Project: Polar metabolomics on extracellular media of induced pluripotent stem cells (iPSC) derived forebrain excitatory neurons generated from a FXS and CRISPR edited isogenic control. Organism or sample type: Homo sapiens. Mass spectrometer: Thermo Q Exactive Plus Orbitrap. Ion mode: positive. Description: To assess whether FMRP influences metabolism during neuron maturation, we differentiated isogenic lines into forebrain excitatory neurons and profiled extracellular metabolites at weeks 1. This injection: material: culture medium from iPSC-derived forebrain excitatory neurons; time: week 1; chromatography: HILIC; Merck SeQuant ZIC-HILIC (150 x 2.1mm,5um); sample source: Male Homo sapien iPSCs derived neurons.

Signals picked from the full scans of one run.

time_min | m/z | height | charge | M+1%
3.71 | 177.139 | 1.3e5 | - | -
3.71 | 153.102 | 9.2e4 | - | -
3.71 | 99.075 | 8.2e4 | - | -
3.71 | 172.169 | 4.5e4 | - | -
3.71 | 388.342 | 3.9e4 | - | -
3.74 | 134.081 | 9.0e4 | - | -
3.74 | 182.118 | 5.1e4 | - | -
3.74 | 236.164 | 5.0e4 | - | -
3.74 | 124.041 | 4.8e4 | - | -
3.76 | 170.072 | 3.7e5 | - | -
3.76 | 182.085 | 3.4e5 | - | -
3.76 | 188.164 | 3.0e5 | - | -
3.76 | 158.096 | 2.9e5 | - | -
3.76 | 134.071 | 2.3e5 | - | -
3.76 | 150.077 | 2.3e5 | - | -
3.76 | 143.082 | 2.0e5 | - | -
3.76 | 154.053 | 2.0e5 | - | -
3.76 | 150.128 | 1.9e5 | - | -
3.76 | 220.040 | 1.9e5 | - | -
3.76 | 204.066 | 1.3e5 | - | -
3.76 | 157.134 | 1.2e5 | - | -
3.76 | 178.098 | 9.9e4 | - | -
3.76 | 226.012 | 9.7e4 | - | -
3.76 | 185.128 | 8.9e4 | - | -
3.76 | 166.975 | 7.1e4 | - | -
3.76 | 232.118 | 7.0e4 | - | -
3.76 | 295.202 | 6.8e4 | - | -
3.76 | 204.124 | 6.8e4 | - | -
3.76 | 175.123 | 6.5e4 | - | -
3.76 | 252.109 | 6.4e4 | - | -
3.76 | 154.050 | 5.0e4 | - | -
3.76 | 234.918 | 4.9e4 | - | -
3.76 | 296.051 | 4.9e4 | - | -
3.76 | 142.061 | 3.9e4 | - | -
3.79 | 109.076 | 3.2e5 | - | -
3.79 | 163.098 | 3.2e5 | - | -
3.79 | 149.082 | 2.6e5 | - | -
3.79 | 152.082 | 2.4e5 | - | -
3.79 | 148.087 | 2.3e5 | - | -
3.79 | 154.097 | 2.3e5 | - | -
3.79 | 178.116 | 1.9e5 | - | -
3.79 | 139.087 | 1.7e5 | - | -
3.79 | 102.092 | 1.6e5 | - | -
3.79 | 87.092 | 1.6e5 | - | -
3.79 | 114.128 | 1.6e5 | - | -
3.79 | 170.070 | 1.3e5 | - | -
3.79 | 144.927 | 1.3e5 | - | -
3.79 | 120.056 | 1.2e5 | - | -
3.79 | 405.199 | 1.1e5 | - | -
3.79 | 162.103 | 1.1e5 | - | -
3.79 | 222.112 | 1.0e5 | - | -
3.79 | 196.133 | 1.0e5 | - | -
3.79 | 177.114 | 1.0e5 | - | -
3.79 | 84.056 | 9.8e4 | - | -
3.79 | 191.093 | 9.3e4 | - | -
3.79 | 167.154 | 7.8e4 | - | -
3.79 | 164.107 | 7.1e4 | - | -
3.79 | 195.113 | 6.9e4 | - | -
3.79 | 116.082 | 6.5e4 | - | -
3.79 | 75.056 | 6.5e4 | - | -
3.79 | 550.628 | 5.8e4 | - | -
3.79 | 248.078 | 5.8e4 | - | -
3.79 | 194.092 | 5.0e4 | - | -
3.79 | 153.139 | 3.9e4 | - | -
3.79 | 245.150 | 3.2e4 | - | -
3.81 | 125.082 | 2.5e5 | - | -
3.81 | 102.128 | 2.4e5 | - | -
3.81 | 180.138 | 1.3e5 | - | -
3.81 | 106.065 | 1.0e5 | - | -
3.81 | 93.045 | 7.2e4 | - | -
3.81 | 74.080 | 6.7e4 | - | -
3.81 | 71.061 | 6.2e4 | - | -
3.81 | 180.077 | 5.2e4 | - | -
3.81 | 211.144 | 4.2e4 | - | -
3.81 | 149.074 | 4.0e4 | - | -
3.83 | 106.087 | 1.8e5 | - | -
3.83 | 145.097 | 1.5e5 | - | -
3.83 | 96.081 | 8.9e4 | - | -
3.83 | 122.060 | 6.7e4 | - | -
3.83 | 241.986 | 6.5e4 | - | -
3.83 | 132.056 | 5.8e4 | - | -
3.83 | 206.067 | 5.4e4 | - | -
3.83 | 192.102 | 5.2e4 | - | -
3.83 | 192.077 | 4.6e4 | - | -
3.83 | 144.138 | 3.8e4 | - | -
3.86 | 99.056 | 3.7e5 | - | -
3.86 | 171.078 | 3.1e5 | - | -
3.86 | 84.081 | 2.6e5 | - | -
3.86 | 203.121 | 8.3e4 | - | -
3.86 | 131.082 | 7.9e4 | - | -
3.86 | 347.140 | 7.2e4 | - | -
3.86 | 140.071 | 6.6e4 | - | -
3.86 | 187.098 | 6.6e4 | - | -
3.86 | 122.081 | 5.9e4 | - | -
3.86 | 283.165 | 4.6e4 | - | -
3.86 | 135.081 | 4.5e4 | - | -
3.86 | 194.137 | 4.2e4 | - | -
3.86 | 225.123 | 3.4e4 | - | -
3.88 | 85.077 | 3.6e5 | - | -
3.88 | 196.077 | 2.3e5 | - | -
3.88 | 100.087 | 6.4e4 | - | -
3.88 | 125.090 | 5.9e4 | - | -
3.88 | 175.086 | 4.8e4 | - | -
3.88 | 157.989 | 4.6e4 | - | -
3.91 | 227.122 | 1.9e5 | - | -
3.91 | 138.103 | 1.6e5 | - | -
3.91 | 193.097 | 1.2e5 | - | -
3.91 | 274.055 | 8.6e4 | - | -
3.91 | 165.102 | 8.2e4 | - | -
3.91 | 205.108 | 7.6e4 | - | -
3.91 | 133.076 | 7.2e4 | - | -
3.91 | 111.044 | 6.8e4 | - | -
3.91 | 187.144 | 5.1e4 | - | -
3.91 | 201.139 | 4.7e4 | - | -
3.91 | 147.092 | 3.7e4 | - | -
3.93 | 155.154 | 2.6e5 | - | -
3.93 | 139.123 | 2.3e5 | - | -
3.93 | 164.093 | 1.3e5 | - | -
3.93 | 176.093 | 9.4e4 | - | -
3.93 | 189.113 | 7.2e4 | - | -
3.93 | 131.126 | 5.5e4 | - | -
3.93 | 176.082 | 4.8e4 | - | -
3.93 | 107.049 | 3.8e4 | - | -
3.93 | 164.070 | 3.5e4 | - | -
3.95 | 140.082 | 4.7e5 | - | -
3.95 | 186.124 | 1.3e5 | - | -
3.95 | 170.096 | 1.2e5 | - | -
3.95 | 188.128 | 1.1e5 | - | -
3.95 | 180.102 | 1.1e5 | - | -
3.95 | 178.109 | 9.6e4 | - | -
3.95 | 229.154 | 9.5e4 | - | -
3.95 | 124.039 | 5.6e4 | - | -
3.95 | 399.127 | 4.6e4 | - | -
3.95 | 215.077 | 4.3e4 | - | -
3.95 | 164.118 | 4.1e4 | - | -
3.98 | 214.108 | 9.9e4 | - | -
3.98 | 377.145 | 9.4e4 | - | -
3.98 | 207.017 | 7.3e4 | - | -
3.98 | 112.095 | 5.9e4 | - | -
3.98 | 208.108 | 5.4e4 | - | -
3.98 | 121.051 | 4.3e4 | - | -
4.00 | 161.071 | 4.7e4 | - | -
4.00 | 172.169 | 3.8e4 | - | -
4.03 | 150.066 | 1.1e5 | - | -
4.03 | 123.092 | 9.8e4 | - | -
4.03 | 220.055 | 6.0e4 | - | -
4.03 | 195.113 | 5.6e4 | - | -
4.03 | 174.077 | 5.3e4 | - | -
4.03 | 144.113 | 4.6e4 | - | -
4.05 | 246.134 | 8.5e4 | - | -
4.05 | 217.118 | 8.4e4 | - | -
4.05 | 137.107 | 8.0e4 | - | -
4.05 | 151.061 | 6.8e4 | - | -
4.05 | 252.048 | 5.7e4 | - | -
4.05 | 169.986 | 5.3e4 | - | -
4.05 | 82.066 | 5.2e4 | - | -
4.05 | 101.060 | 4.4e4 | - | -
4.05 | 144.138 | 3.4e4 | - | -
4.05 | 189.123 | 3.0e4 | - | -
4.05 | 211.108 | 2.9e4 | - | -
4.07 | 118.123 | 4.3e5 | - | -
4.07 | 150.113 | 3.4e5 | 1 | 11
4.10 | 238.118 | 3.6e4 | - | -
4.12 | 208.133 | 7.3e4 | - | -
4.12 | 169.142 | 3.9e4 | - | -
4.15 | 158.118 | 2.0e5 | - | -
4.15 | 459.148 | 1.4e5 | - | -
4.15 | 118.082 | 1.1e5 | - | -
4.15 | 239.106 | 5.3e4 | - | -
4.15 | 227.103 | 4.6e4 | - | -
4.15 | 180.088 | 4.5e4 | - | -
4.17 | 102.067 | 6.8e4 | - | -
4.17 | 129.055 | 5.0e4 | - | -
4.17 | 236.092 | 4.9e4 | - | -
4.17 | 234.918 | 4.8e4 | - | -
4.17 | 132.089 | 4.4e4 | - | -
4.17 | 163.133 | 3.5e4 | - | -
4.20 | 150.091 | 4.7e4 | - | -
4.20 | 118.092 | 4.3e4 | - | -
4.20 | 124.059 | 3.0e4 | - | -
4.20 | 158.093 | 2.9e4 | - | -
4.22 | 212.084 | 4.9e4 | - | -
4.22 | 244.059 | 4.1e4 | - | -
4.22 | 202.922 | 4.0e4 | - | -
4.22 | 212.087 | 3.4e4 | - | -
4.24 | 74.099 | 3.6e4 | - | -
4.27 | 74.061 | 2.3e5 | - | -
4.27 | 144.102 | 2.0e5 | - | -
4.27 | 257.149 | 1.5e5 | - | -
4.27 | 129.066 | 1.3e5 | - | -
4.27 | 212.033 | 1.0e5 | - | -
4.27 | 132.121 | 7.8e4 | - | -
4.27 | 98.097 | 6.7e4 | - | -
4.27 | 89.108 | 5.6e4 | - | -
4.27 | 102.055 | 4.9e4 | - | -
4.27 | 107.049 | 4.5e4 | - | -
4.27 | 127.098 | 3.7e4 | - | -
4.27 | 139.061 | 3.4e4 | - | -
4.27 | 194.092 | 3.4e4 | - | -
4.27 | 164.128 | 3.4e4 | - | -
4.27 | 166.134 | 3.3e4 | - | -
4.27 | 206.154 | 3.3e4 | - | -
4.27 | 114.075 | 3.0e4 | - | -
4.29 | 127.050 | 1.3e5 | - | -
4.29 | 165.139 | 5.0e4 | - | -
4.29 | 241.986 | 4.9e4 | - | -
4.29 | 187.108 | 4.9e4 | - | -
4.29 | 160.133 | 4.5e4 | - | -
4.29 | 141.139 | 3.5e4 | - | -
4.29 | 254.175 | 3.5e4 | - | -
4.29 | 164.057 | 3.0e4 | - | -
4.32 | 158.081 | 9.3e4 | - | -
4.32 | 194.104 | 4.2e4 | - | -
4.32 | 122.007 | 3.9e4 | - | -
4.32 | 238.118 | 3.2e4 | - | -
4.34 | 100.076 | 2.1e5 | - | -
4.34 | 140.038 | 5.9e4 | - | -
4.34 | 388.342 | 4.8e4 | - | -
4.34 | 159.100 | 4.2e4 | - | -
4.34 | 197.128 | 3.6e4 | - | -
4.34 | 101.116 | 3.6e4 | - | -
4.37 | 266.080 | 1.2e5 | - | -
4.37 | 433.203 | 4.7e4 | - | -
4.37 | 149.074 | 4.0e4 | - | -
4.37 | 184.133 | 2.9e4 | - | -
4.39 | 244.098 | 4.5e5 | 1 | 11
4.39 | 267.174 | 9.8e4 | - | -
4.39 | 260.072 | 6.9e4 | - | -
4.39 | 170.118 | 4.7e4 | - | -
4.39 | 613.214 | 4.2e4 | - | -
4.41 | 112.051 | 1.4e5 | - | -
4.41 | 455.185 | 1.2e5 | - | -
4.41 | 96.056 | 6.9e4 | - | -
4.41 | 152.107 | 4.2e4 | - | -
4.41 | 225.123 | 3.9e4 | - | -
4.44 | 135.081 | 5.2e4 | - | -
4.44 | 164.070 | 3.5e4 | - | -
4.44 | 244.118 | 3.4e4 | - | -
4.44 | 208.097 | 3.4e4 | - | -
4.44 | 251.096 | 3.4e4 | - | -
4.46 | 134.027 | 5.4e4 | - | -
4.46 | 96.064 | 5.0e4 | - | -
4.46 | 179.118 | 5.0e4 | - | -
4.46 | 144.077 | 4.5e4 | - | -
4.49 | 125.071 | 4.0e5 | - | -
4.49 | 222.085 | 3.2e5 | 1 | 13
4.49 | 251.070 | 5.4e4 | - | -
4.49 | 264.109 | 5.0e4 | - | -
4.49 | 249.134 | 4.5e4 | - | -
4.49 | 142.061 | 4.5e4 | - | -
4.51 | 183.076 | 2.3e5 | - | -
4.51 | 258.133 | 1.3e5 | - | -
4.51 | 155.081 | 1.3e5 | - | -
4.51 | 132.066 | 1.3e5 | - | -
4.51 | 221.092 | 8.1e4 | - | -
4.51 | 226.012 | 5.5e4 | - | -
4.51 | 330.060 | 4.7e4 | - | -
4.51 | 126.078 | 4.6e4 | - | -
4.51 | 168.102 | 4.5e4 | - | -
4.51 | 182.118 | 4.4e4 | - | -
4.51 | 132.089 | 3.2e4 | - | -
4.51 | 315.094 | 2.7e4 | - | -
4.53 | 154.086 | 1.2e5 | - | -
4.53 | 281.106 | 9.1e4 | - | -
4.53 | 192.102 | 3.8e4 | - | -
4.56 | 90.055 | 9.1e4 | - | -
4.56 | 162.112 | 6.7e4 | - | -
4.58 | 215.139 | 7.4e4 | - | -
4.58 | 134.118 | 6.7e4 | - | -
4.58 | 112.059 | 4.8e4 | - | -
4.58 | 186.944 | 4.4e4 | - | -
4.61 | 194.067 | 1.2e5 | - | -
4.61 | 151.087 | 1.1e5 | - | -
4.61 | 213.123 | 8.6e4 | - | -
4.61 | 160.097 | 8.0e4 | - | -
4.61 | 264.082 | 7.3e4 | - | -
4.61 | 306.128 | 7.0e4 | - | -
4.61 | 154.123 | 6.8e4 | - | -
4.61 | 154.061 | 6.2e4 | - | -
4.61 | 196.108 | 5.5e4 | - | -
4.61 | 194.129 | 4.7e4 | - | -
4.61 | 176.107 | 4.7e4 | - | -
4.61 | 192.077 | 3.4e4 | - | -
4.63 | 122.071 | 4.0e5 | - | -
4.63 | 126.066 | 3.1e5 | - | -
4.63 | 141.066 | 1.7e5 | - | -
4.63 | 164.067 | 1.2e5 | - | -
4.63 | 135.067 | 8.1e4 | - | -
4.63 | 173.128 | 4.3e4 | - | -
4.66 | 209.103 | 1.1e5 | - | -
4.66 | 152.093 | 4.8e4 | - | -
4.66 | 179.119 | 4.4e4 | - | -
4.66 | 182.056 | 3.8e4 | - | -
4.68 | 210.134 | 3.4e5 | - | -
4.68 | 143.154 | 2.9e5 | - | -
4.68 | 76.076 | 1.7e5 | - | -
4.68 | 184.097 | 1.3e5 | - | -
4.68 | 182.092 | 7.7e4 | - | -
4.68 | 141.051 | 5.3e4 | - | -
4.70 | 121.084 | 4.5e5 | - | -
4.70 | 168.113 | 9.7e4 | - | -
4.70 | 111.067 | 8.2e4 | - | -
4.70 | 130.098 | 8.0e4 | - | -
4.70 | 125.038 | 6.9e4 | - | -
4.70 | 250.043 | 6.8e4 | - | -
4.70 | 105.074 | 5.0e4 | - | -
4.70 | 173.082 | 4.8e4 | - | -
4.70 | 83.086 | 4.2e4 | - | -
4.73 | 101.071 | 3.4e5 | - | -
4.73 | 87.056 | 1.5e5 | - | -
4.73 | 193.108 | 1.2e5 | - | -
4.73 | 265.112 | 1.1e5 | - | -
4.73 | 153.077 | 8.8e4 | - | -
4.73 | 137.071 | 7.8e4 | - | -
4.73 | 99.067 | 7.6e4 | - | -
4.73 | 165.139 | 3.8e4 | - | -
4.75 | 224.114 | 3.4e5 | - | -
4.75 | 146.118 | 3.2e5 | - | -
4.75 | 146.980 | 2.0e5 | - | -
4.75 | 156.991 | 1.7e5 | - | -
4.75 | 155.093 | 9.9e4 | - | -
4.75 | 117.066 | 9.1e4 | - | -
4.75 | 207.124 | 7.1e4 | - | -
4.75 | 416.373 | 6.4e4 | - | -
4.75 | 478.165 | 6.2e4 | - | -
4.75 | 168.150 | 5.4e4 | - | -
4.78 | 445.164 | 4.6e5 | - | -
4.78 | 86.061 | 2.8e5 | - | -
4.78 | 137.046 | 2.2e5 | - | -
4.78 | 267.077 | 1.8e5 | - | -
4.78 | 227.085 | 1.7e5 | - | -
4.78 | 115.123 | 1.2e5 | - | -
4.78 | 157.097 | 1.1e5 | - | -
4.78 | 112.040 | 7.7e4 | - | -
4.78 | 113.082 | 7.2e4 | - | -
4.80 | 218.139 | 2.8e5 | - | -
4.80 | 237.091 | 2.3e5 | - | -
4.80 | 214.099 | 1.7e5 | - | -
4.80 | 170.092 | 9.7e4 | - | -
4.80 | 284.197 | 6.9e4 | - | -
4.82 | 193.095 | 2.1e5 | - | -
4.82 | 112.076 | 1.1e5 | - | -
4.82 | 146.081 | 9.3e4 | - | -
4.85 | 136.022 | 1.7e5 | - | -
4.87 | 279.159 | 1.8e5 | - | -
4.87 | 98.060 | 1.7e5 | - | -
4.87 | 119.086 | 1.2e5 | - | -
4.90 | 172.116 | 4.6e5 | - | -
4.90 | 109.076 | 2.6e5 | - | -
4.90 | 209.095 | 2.0e5 | - | -
4.92 | 161.107 | 2.9e5 | - | -
4.92 | 310.128 | 2.1e5 | - | -
4.92 | 562.177 | 1.5e5 | - | -
4.92 | 143.118 | 1.4e5 | - | -
4.92 | 372.103 | 1.3e5 | - | -
4.94 | 397.111 | 4.6e5 | - | -
4.94 | 166.156 | 4.5e5 | - | -
4.94 | 518.213 | 4.5e5 | - | -
4.94 | 404.217 | 3.4e5 | - | -
4.94 | 172.076 | 2.0e5 | - | -
4.94 | 165.078 | 1.9e5 | - | -
4.97 | 389.080 | 4.1e5 | - | -
4.97 | 552.163 | 3.4e5 | - | -
4.97 | 94.066 | 2.2e5 | - | -
4.97 | 391.093 | 2.2e5 | - | -
4.97 | 534.191 | 2.2e5 | - | -
4.97 | 440.094 | 2.0e5 | - | -
4.97 | 251.054 | 1.9e5 | - | -
4.97 | 410.138 | 1.6e5 | - | -
4.97 | 325.191 | 1.6e5 | - | -
4.97 | 97.160 | 1.3e5 | - | -
4.99 | 77.039 | 4.7e5 | - | -
4.99 | 369.112 | 4.4e5 | - | -
4.99 | 411.062 | 2.9e5 | - | -
4.99 | 421.137 | 1.9e5 | - | -
4.99 | 540.195 | 1.7e5 | - | -
4.99 | 104.062 | 1.6e5 | - | -
4.99 | 106.065 | 1.5e5 | - | -
4.99 | 596.127 | 1.4e5 | - | -
5.01 | 366.095 | 2.5e5 | - | -
5.01 | 162.092 | 1.8e5 | - | -
5.04 | 120.040 | 4.7e5 | - | -
5.04 | 166.019 | 3.8e5 | - | -
5.04 | 257.147 | 2.6e5 | - | -
5.04 | 213.094 | 1.7e5 | - | -
5.06 | 252.048 | 2.2e5 | - | -
5.06 | 79.055 | 2.1e5 | - | -
5.09 | 182.081 | 2.4e5 | - | -
5.09 | 137.081 | 1.3e5 | - | -
5.09 | 419.115 | 1.1e5 | - | -
5.11 | 120.093 | 3.7e5 | - | -
5.11 | 154.053 | 2.2e5 | - | -
5.11 | 192.102 | 1.9e5 | - | -
5.11 | 374.023 | 1.9e5 | - | -
5.11 | 166.116 | 1.8e5 | - | -
5.11 | 98.060 | 1.7e5 | - | -
5.11 | 179.064 | 1.6e5 | - | -
5.11 | 333.148 | 1.5e5 | - | -
5.13 | 276.144 | 4.3e5 | - | -
5.13 | 253.121 | 3.8e5 | - | -
